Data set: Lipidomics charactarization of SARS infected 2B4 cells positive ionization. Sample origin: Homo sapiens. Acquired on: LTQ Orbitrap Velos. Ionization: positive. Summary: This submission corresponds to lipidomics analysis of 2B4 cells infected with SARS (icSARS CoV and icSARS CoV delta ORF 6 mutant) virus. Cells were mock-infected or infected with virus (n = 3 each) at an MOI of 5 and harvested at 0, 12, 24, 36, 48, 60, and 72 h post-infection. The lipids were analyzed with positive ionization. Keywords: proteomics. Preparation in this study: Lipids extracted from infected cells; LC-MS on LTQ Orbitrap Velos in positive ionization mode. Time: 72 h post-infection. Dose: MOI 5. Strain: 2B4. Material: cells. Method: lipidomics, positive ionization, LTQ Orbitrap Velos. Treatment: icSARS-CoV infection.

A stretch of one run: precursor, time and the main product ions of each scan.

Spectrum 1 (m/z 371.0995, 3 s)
strong (>30%): 285.0094 355.0698
medium (5-30%): 91.0575 268.9784
weak (<5%): 111.0445 149.0446 266.9995 281.0520 299.0615

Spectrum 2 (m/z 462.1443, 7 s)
strong (>30%): 187.8801 199.9590 341.0238 359.0280 402.9590
medium (5-30%): 110.0381 119.9496 180.8625 228.8778 231.9596 294.6997 392.9888

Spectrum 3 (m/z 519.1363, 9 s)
strong (>30%): 158.9632 229.2438 236.8674 246.0368 358.1972 378.8826 463.0894 467.9917 488.0900 490.1080
medium (5-30%): 145.8487

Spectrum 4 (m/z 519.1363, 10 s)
strong (>30%): 459.1893 500.7227 501.5262 507.5506
medium (5-30%): 280.9922 382.9735 405.1456 442.9802 461.1953 473.3123 474.5131 477.8120 482.6559 483.4143 491.1522 502.4668 503.1528 509.9601

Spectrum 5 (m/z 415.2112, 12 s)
strong (>30%): 119.0440
medium (5-30%): 126.9734 133.0135 277.0222 295.0670 397.1425
weak (<5%): 91.0620 151.0155 247.0540 259.0619 279.1208 326.8165 355.3012 396.4055 398.0786 406.3683

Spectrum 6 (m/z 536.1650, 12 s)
strong (>30%): 149.0446 281.0507 299.0612 415.0356
medium (5-30%): 167.0551 221.0840 223.0631 239.0946 341.0173 344.9759 359.0278
weak (<5%): 225.0428 326.9647 355.0699

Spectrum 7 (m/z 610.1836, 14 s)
strong (>30%): 149.0448 184.0732 221.0844 285.0094 299.0615 355.0698
medium (5-30%): 91.0575 104.1068 167.0554 239.0947 268.9777 281.0508 344.9760 400.9843 418.9952
weak (<5%): 225.0435 266.9977 415.0348

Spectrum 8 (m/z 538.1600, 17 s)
strong (>30%): 149.0445 281.0508 283.0478 299.0612 300.0621 301.0585 346.9739 417.0337
medium (5-30%): 151.0414 167.0549 221.0841 223.0639 282.0512 344.9756 345.9742 361.0256 460.9512 521.9184

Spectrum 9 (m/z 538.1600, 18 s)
strong (>30%): 505.0966 521.1464
medium (5-30%): 281.0173 282.9740 519.4641 520.4053
weak (<5%): 282.0174 300.9759 504.1293 528.9361

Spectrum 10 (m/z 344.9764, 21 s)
strong (>30%): 283.2648 283.2846 317.0912 326.0701 327.0718 327.2101 344.9719
medium (5-30%): 129.0556 130.0538 176.9029 191.1543 226.2157 247.8043 266.9516 267.7178 313.2184 327.9846

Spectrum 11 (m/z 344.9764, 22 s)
strong (>30%): 327.1551
medium (5-30%): 326.1853 328.1206 328.9990
weak (<5%): 198.9927 203.0716 213.0851 233.0975 255.1188 283.2346 284.1054 285.0724 287.0880 299.0836 301.1391 303.8243 309.1007 313.2160

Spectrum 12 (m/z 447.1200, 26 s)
strong (>30%): 429.2066 431.0671
medium (5-30%): 343.0186 387.1458 401.2441 402.2085 403.1471 411.1992 412.1765 428.2815 430.2194 437.9032 438.7570
weak (<5%): 289.0825 341.0412 385.1926 415.3289 419.1967

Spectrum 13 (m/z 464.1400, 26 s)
strong (>30%): 113.8625 114.0910 136.0766 210.1487 265.8375 404.9405 428.2499 445.2625 446.2213 446.2534 446.2988
medium (5-30%): 119.9130 155.8410 197.8775 335.3035

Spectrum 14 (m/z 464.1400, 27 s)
strong (>30%): 446.2298 447.1955
medium (5-30%): 404.1887 406.2701 418.2369 420.3027 428.2614 429.2541 436.2222 442.3995 445.3321 452.8445 455.3755 457.9690 458.6796
weak (<5%): 402.2289 410.0659 441.5417

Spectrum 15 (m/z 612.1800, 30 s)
strong (>30%): 357.0648 593.3893 594.3776 595.3177 600.8776
medium (5-30%): 355.0161 356.0882 444.2697 551.3486 552.3535 559.3525 568.3504 576.4100 577.3998 600.0309 602.0705 603.1306 604.0120

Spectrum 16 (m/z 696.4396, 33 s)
strong (>30%): 678.4905 679.4451
medium (5-30%): 309.2137 511.3878 634.6367 636.4530 643.3063 652.3509 660.4297 661.4173 684.7837 687.1530
weak (<5%): 397.1255 598.4191 639.2666 653.4819 668.2560 687.8794

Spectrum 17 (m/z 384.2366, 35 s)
strong (>30%): 366.2372 367.2076
medium (5-30%): 324.1580 338.2596 340.2287 348.2247 349.1779 356.2294 365.2383 374.9565
weak (<5%): 155.1759 321.3464 322.2433 323.1786 325.2834 339.1858 341.1693 342.2227

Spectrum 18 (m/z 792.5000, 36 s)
strong (>30%): 607.6288 774.5427 775.4469
medium (5-30%): 606.6979 721.3329 732.0336 734.3708 739.4807 748.3891 749.3930 756.4373 757.4747 767.4639 773.6019 778.3881 781.2731 783.2968 784.0594

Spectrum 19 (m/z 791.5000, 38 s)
strong (>30%): 606.6182 773.4601
medium (5-30%): 605.6299 607.3186 731.4877 747.4960 756.4120 760.7067 769.6011 774.5161 782.2700 783.1125 791.4883
weak (<5%): 707.6496 738.5491 748.4691 755.3991 779.6282

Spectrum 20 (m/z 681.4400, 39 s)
strong (>30%): 663.4157 664.4147 672.5471
medium (5-30%): 388.8799 438.1529 496.4796 567.3726 609.1319 621.5514 622.7505 628.5840 635.2407 637.3745 645.2999 646.2987 653.2330 658.9726 673.3964

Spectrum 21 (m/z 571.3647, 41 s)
strong (>30%): 553.2756 554.4485 562.1046
medium (5-30%): 286.2297 473.2367 486.4846 509.3340 511.3151 525.3427 527.3609 528.6378 532.6808 535.4335 536.2081 539.8159 549.0679 560.0307 563.0449

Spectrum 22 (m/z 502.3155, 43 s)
strong (>30%): 361.2962 415.1371 484.2268 485.3020
medium (5-30%): 442.1594 449.3533 458.1810 459.2444 466.2661 467.2447 493.1237 493.9167
weak (<5%): 281.1119 431.1953 457.2551 460.2726 480.9247 496.0515

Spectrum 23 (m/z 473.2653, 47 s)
strong (>30%): 413.2125 455.2071 456.3364
medium (5-30%): 207.0503 341.1560 375.2554 409.2471 415.1545 416.3094 427.3871 429.2871 430.3578 431.1837 437.2522 441.3666 463.9721 464.9350 467.5452

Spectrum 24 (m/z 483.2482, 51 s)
strong (>30%): 227.0754 415.2589 465.2219 466.1679
medium (5-30%): 125.1178 171.0581 213.0840 227.7652 281.3325 423.3432 439.3101 441.2764 447.1983 461.0128 464.4451 473.7323
weak (<5%): 383.3721 471.9932

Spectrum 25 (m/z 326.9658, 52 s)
strong (>30%): 98.9843 326.9626
medium (5-30%): 174.9920 233.0360 239.8124
weak (<5%): 95.0855 109.1013 123.1169 133.0859 241.8122 251.0007 251.0470 251.2009 268.9796 285.0096 308.0617

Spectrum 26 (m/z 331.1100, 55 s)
strong (>30%): 108.0098 252.9252 254.9412 313.1694
medium (5-30%): 177.0047 203.1113 238.2287 246.9955 269.0724 270.0589 271.1382 275.1916 287.1030 295.3163 303.2132 312.2706 314.0010
weak (<5%): 185.0879

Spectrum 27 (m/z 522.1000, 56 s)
strong (>30%): 504.0944 522.1052
medium (5-30%): 108.0443 184.0731 505.0983
weak (<5%): 183.0698 200.0954 272.9345 369.9348 432.1050 462.9275 476.0938 480.9365 503.9919

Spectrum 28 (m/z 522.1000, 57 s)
strong (>30%): 503.2559 504.2732 505.1401
medium (5-30%): 184.0177 201.0537 337.2322 456.9588 459.0667 461.2602 462.3853 486.3524 506.2315 513.0538 513.9433
weak (<5%): 293.2599 381.3057 485.5871 487.3281

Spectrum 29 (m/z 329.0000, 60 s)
strong (>30%): 250.9381 252.9494 311.2036
medium (5-30%): 174.9133 176.9507 215.0500 229.1398 310.1769
weak (<5%): 97.1315 111.1025 131.0593 171.1012 185.0407 187.1175 255.1391 269.1268 293.1288 312.1221

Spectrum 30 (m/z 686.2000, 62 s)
strong (>30%): 431.0753 674.4730
medium (5-30%): 309.2711 341.9836 343.0178 355.0492 356.0950 357.1670 429.0511 430.0363 645.2498 659.8973 668.2336 669.2082 677.7716
weak (<5%): 341.0723 626.6493 675.4721

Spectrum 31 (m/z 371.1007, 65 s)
strong (>30%): 285.0093 355.0694
medium (5-30%): 91.0573 268.2640 268.9777 299.0600
weak (<5%): 106.0866 111.0439 133.0852 149.0442 266.9975 309.2758 310.3092 328.0813 329.0864

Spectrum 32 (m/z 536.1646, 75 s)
strong (>30%): 149.0448 281.0510 299.0615 415.0361
medium (5-30%): 167.0553 221.0842 223.0633 239.0949 341.0176 344.9763 359.0281
weak (<5%): 225.0430 326.9649 520.9177

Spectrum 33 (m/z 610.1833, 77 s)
strong (>30%): 149.0448 221.0843 285.0091 299.0612 355.0697
medium (5-30%): 91.0574 167.0554 225.0419 239.0945 266.9992 268.9785 281.0503 344.9759 400.9836 418.9937
weak (<5%): 184.0723 359.0269 415.0348

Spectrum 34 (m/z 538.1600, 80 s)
strong (>30%): 149.0447 281.0510 283.0482 299.0612 300.0616 301.0587 346.9736 417.0339
medium (5-30%): 151.0415 167.0554 221.0840 282.0507 344.9755 361.0268 415.0338 460.9487 521.9177 522.9153

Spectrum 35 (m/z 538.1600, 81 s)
strong (>30%): 505.1283 521.1453
medium (5-30%): 281.1008 282.1824 283.0101 519.4584 520.2570
weak (<5%): 504.2419 522.1108 529.0014

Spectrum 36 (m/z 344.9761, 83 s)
strong (>30%): 317.0917 326.0724 327.0722 344.9732
medium (5-30%): 94.9477 203.1100 209.1569 226.2151 233.0890 241.1893 269.9812 289.6884 315.0024 324.1678 326.9641 327.2325

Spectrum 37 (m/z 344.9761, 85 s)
strong (>30%): 327.1331
medium (5-30%): 326.1723 328.0974 328.9570
weak (<5%): 213.1763 226.1792 233.1385 255.2165 284.1839 299.1348 301.2389 309.2488 313.2473 314.9499 317.2946

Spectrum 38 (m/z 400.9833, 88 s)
strong (>30%): 300.2009 383.0145 385.9223
medium (5-30%): 199.0586 201.0475 283.2969 284.2345 299.2047 301.1994 311.3065 312.2427 339.3702 341.2899 355.3150 365.2486 384.0652 392.1068
weak (<5%): 357.1620

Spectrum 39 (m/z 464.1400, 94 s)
strong (>30%): 404.9406
medium (5-30%): 109.1479 112.1332 123.9482 150.0435 221.2099 342.0551 369.8044 430.4693 446.0078

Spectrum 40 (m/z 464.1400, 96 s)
strong (>30%): 446.1181 447.0942
medium (5-30%): 171.2192 339.3108 403.2620 407.4602 429.1656 441.9814 455.1292
weak (<5%): 136.0342 329.1188 363.2920 404.1176 405.3406 408.1838 434.1956 444.1798 456.0149

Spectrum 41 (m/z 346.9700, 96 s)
strong (>30%): 108.0443
medium (5-30%): 109.0476 329.0514
weak (<5%): 239.0817 254.0444 269.9786 311.0412

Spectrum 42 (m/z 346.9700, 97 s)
strong (>30%): 329.1657
medium (5-30%): 108.0602 300.8970 303.1898 305.1043 311.3514 318.8042 328.1905
weak (<5%): 239.0668 247.0833 261.1552 265.0668 287.2209 289.1426 330.1423 331.0288 337.7430 338.9798

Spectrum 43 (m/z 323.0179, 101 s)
strong (>30%): 323.0181
medium (5-30%): 304.0235
weak (<5%): 98.9839 175.0025 214.0735 251.0341 295.0229 305.0265

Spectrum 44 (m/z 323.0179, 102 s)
strong (>30%): 305.2156 306.0128
medium (5-30%): 187.0619 210.9276 213.2126 214.0518 262.8163 267.2218 277.0771 279.0694 287.2010 288.0149 295.2094 304.3273
weak (<5%): 181.1337 212.1364 221.2639 259.3261

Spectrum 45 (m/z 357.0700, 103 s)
strong (>30%): 269.0458 339.2011 340.1127
medium (5-30%): 115.0483 227.2123 245.2509 247.2231 254.2578 267.2243 268.1213 297.1241 301.2462 321.0952 325.3400 327.0805 329.2305 338.3661 348.1994

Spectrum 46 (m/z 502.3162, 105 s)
strong (>30%): 121.0281 361.2769 395.0684 409.1057 485.1253
medium (5-30%): 96.0733 127.0783 166.8916 186.7732 262.9992 306.0673 373.7152 402.0313

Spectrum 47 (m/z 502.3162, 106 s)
strong (>30%): 361.2465 415.2097 484.1406 485.2899
medium (5-30%): 281.1045 295.1759 412.1446 416.0596 429.2985 439.1301 441.2911 458.3163 459.3665 466.0910 467.1816 488.1217 493.0251 494.2550

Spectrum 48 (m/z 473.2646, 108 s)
strong (>30%): 413.1465 431.1596 455.2632 456.1670
medium (5-30%): 207.1632 309.1914 337.2269 343.2737 375.2985 382.3552 383.1349 410.2451 414.2250 429.3218 437.3007 438.2361 457.1204 464.3972

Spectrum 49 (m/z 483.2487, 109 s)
strong (>30%): 415.2122 465.1096 466.2262
medium (5-30%): 422.4941 423.4731 439.1465 447.1366 474.0346 475.0045
weak (<5%): 351.2690 385.4622 387.1856 409.3064 411.2077 421.3271 441.4019 448.2104 455.1436

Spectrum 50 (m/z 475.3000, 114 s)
strong (>30%): 416.2677 419.1776
medium (5-30%): 363.1698 415.1683 457.2417 458.1935
weak (<5%): 303.1933 377.2998 390.3314 398.3316 412.0908 417.1572 419.9422 431.1588 439.4298 447.0795 463.7263 465.7846

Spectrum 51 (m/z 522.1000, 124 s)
strong (>30%): 503.3935 504.3248 505.1382
medium (5-30%): 184.0679 337.2526 477.0091 487.0322 506.1968 512.4089
weak (<5%): 368.9019 377.3857 435.2396 445.2777 459.2731 460.2979 461.3216 469.3162 478.2930

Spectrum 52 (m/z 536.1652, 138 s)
strong (>30%): 149.0447 281.0508 299.0612 415.0357
medium (5-30%): 167.0551 221.0840 223.0632 239.0942 341.0168 344.9760 359.0281
weak (<5%): 225.0432 326.9672 520.9167

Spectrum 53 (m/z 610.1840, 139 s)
strong (>30%): 221.0840 285.0093 299.0617 355.0695
medium (5-30%): 91.0573 149.0448 167.0553 225.0422 239.0950 268.9779 281.0512 344.9764 400.9836 418.9949
weak (<5%): 206.8601 290.9453 340.0901 415.0367

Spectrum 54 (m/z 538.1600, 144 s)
strong (>30%): 149.0447 281.0512 283.0476 299.0613 300.0619 301.0587 346.9744 417.0331 521.9164
medium (5-30%): 151.0417 167.0549 221.0840 282.0503 345.9757 361.0269 460.9511 520.0108 522.9141

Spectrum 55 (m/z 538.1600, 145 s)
strong (>30%): 505.1117 521.1558
medium (5-30%): 281.0242 282.9713 520.3715
weak (<5%): 282.0024 504.0865 519.4717 522.0242

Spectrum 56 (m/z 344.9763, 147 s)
strong (>30%): 327.0728 344.9736
medium (5-30%): 92.0941 125.9110 151.9244 164.0211 170.8786 182.0925 233.0896 247.0416 268.9784 269.9786 288.2855 313.2176 317.0909 326.0716 327.2339

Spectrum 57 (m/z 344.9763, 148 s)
strong (>30%): 327.1358
medium (5-30%): 326.2462 328.2336 328.8982
weak (<5%): 233.1409 285.1383 287.1985 298.2800 299.2885 309.2508 313.3221 315.1046

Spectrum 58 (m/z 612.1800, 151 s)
strong (>30%): 355.0508 356.0588 357.0607
medium (5-30%): 281.1274 373.1541 579.2348 594.0313 595.1992 600.7246
weak (<5%): 221.0578 222.0876 371.1527 479.1137 603.0770

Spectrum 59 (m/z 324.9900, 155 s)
strong (>30%): 324.9861
weak (<5%): 95.0862 98.9845 165.0866 239.8104 252.0361 269.1297 278.8129 296.0261 297.0081 297.0278 306.0331 313.0051

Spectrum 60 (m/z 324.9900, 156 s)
strong (>30%): 307.1743
medium (5-30%): 211.2254 219.0624 226.2673 227.1944 249.1858 251.2031 255.2234 265.1851 269.2115 279.1897 280.3182 281.1872 289.3094 290.1612 293.2106 306.2054 308.1815

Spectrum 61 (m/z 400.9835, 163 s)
strong (>30%): 300.1537 383.1872 384.0871 386.0183
medium (5-30%): 199.1260 201.2159 227.1744 283.3187 299.2586 301.1280 311.3337 329.2207 341.0890 357.1270 359.1701 365.2586 373.0530 392.0363

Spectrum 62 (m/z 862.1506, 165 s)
strong (>30%): 827.1967 845.2403
medium (5-30%): 605.5338 732.2773 774.7145 800.5996 809.1756 835.8260 841.4620 844.3611
weak (<5%): 325.3508 632.3389 655.3597 750.9199 785.2360 817.8610 818.7520 848.1848

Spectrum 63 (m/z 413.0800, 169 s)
strong (>30%): 301.1334 394.2480 395.1890 396.1310
medium (5-30%): 129.0792 219.0671 255.1638 269.1559 273.2481 313.2071 352.3114 369.1910 370.0650 377.3535 378.2068 383.3034 396.9001 403.9682

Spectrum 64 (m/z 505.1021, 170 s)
strong (>30%): 107.9997 412.0901 487.1996 488.2315
medium (5-30%): 282.1225 283.0602 335.1699 341.1428 355.1639 363.3893 417.0761 461.2612 469.3380 470.3487 483.2826 486.4816 489.0984 496.1474

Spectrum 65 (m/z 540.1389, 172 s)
strong (>30%): 522.0356 523.1703
medium (5-30%): 283.0535 496.0747 507.1815 531.2508
weak (<5%): 281.1283 284.1564 284.9833 339.8721 341.2663 433.3845 450.1815 497.0935 504.1733 504.9561

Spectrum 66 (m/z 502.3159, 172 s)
strong (>30%): 485.1235
medium (5-30%): 119.0866 121.0288 155.8643 212.8626 228.8264 310.8627 361.2698 392.9415 435.1437 444.1735 484.0937

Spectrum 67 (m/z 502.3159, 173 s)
strong (>30%): 361.2471 415.2433 484.1261 485.3015
medium (5-30%): 281.0379 442.2375 458.2832 467.2712 472.9113 475.1728 486.2281 486.9874 493.5793
weak (<5%): 221.0727 430.3424 441.2892 446.4794 480.0510

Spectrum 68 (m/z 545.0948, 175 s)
strong (>30%): 501.2049 526.9927 528.1082
medium (5-30%): 447.3397 473.2690 483.4511 485.2408 487.1848 499.9844 502.1873 509.1910 510.3342 523.2556 525.5515 529.1307 530.1652 535.6487 536.6519

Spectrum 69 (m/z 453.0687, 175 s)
strong (>30%): 102.1277 133.0156 180.8940 194.1082 210.1852 225.9489 277.0673 284.0103 319.2634 336.2315 408.0529 435.3332 451.3539

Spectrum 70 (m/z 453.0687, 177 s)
strong (>30%): 435.2234 436.2129
medium (5-30%): 352.1280 366.1675 379.1485 392.2485 409.2456 410.1292 411.0821 417.2544 434.2104 443.9298 444.7303
weak (<5%): 309.1272 317.1977 333.7928 375.8463 430.4157

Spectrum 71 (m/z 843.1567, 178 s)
strong (>30%): 411.0603 412.0444 808.1179

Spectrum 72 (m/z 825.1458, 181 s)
strong (>30%): 807.2404
medium (5-30%): 639.5867 640.5814 806.3463 808.1589
weak (<5%): 626.5200 718.8907 733.6992 780.8319 789.3364 790.3179 791.9732 808.8322 815.7328 819.5486

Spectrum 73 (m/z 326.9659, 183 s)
strong (>30%): 250.9512 309.1778
medium (5-30%): 133.0153 175.0587 177.1370 252.1599 269.2513 308.2154
weak (<5%): 253.2499 265.2523 267.2594 271.1253 280.2000 283.1614 291.1571 297.1379 299.1947 310.2168

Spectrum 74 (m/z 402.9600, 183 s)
strong (>30%): 402.9586
medium (5-30%): 283.2631 385.0829 386.9309
weak (<5%): 95.0484 96.9347 108.0449 163.9018 190.8461 199.2183 263.2271 282.0400 284.2665 313.8253 344.9757 345.9759 385.2450 387.9318
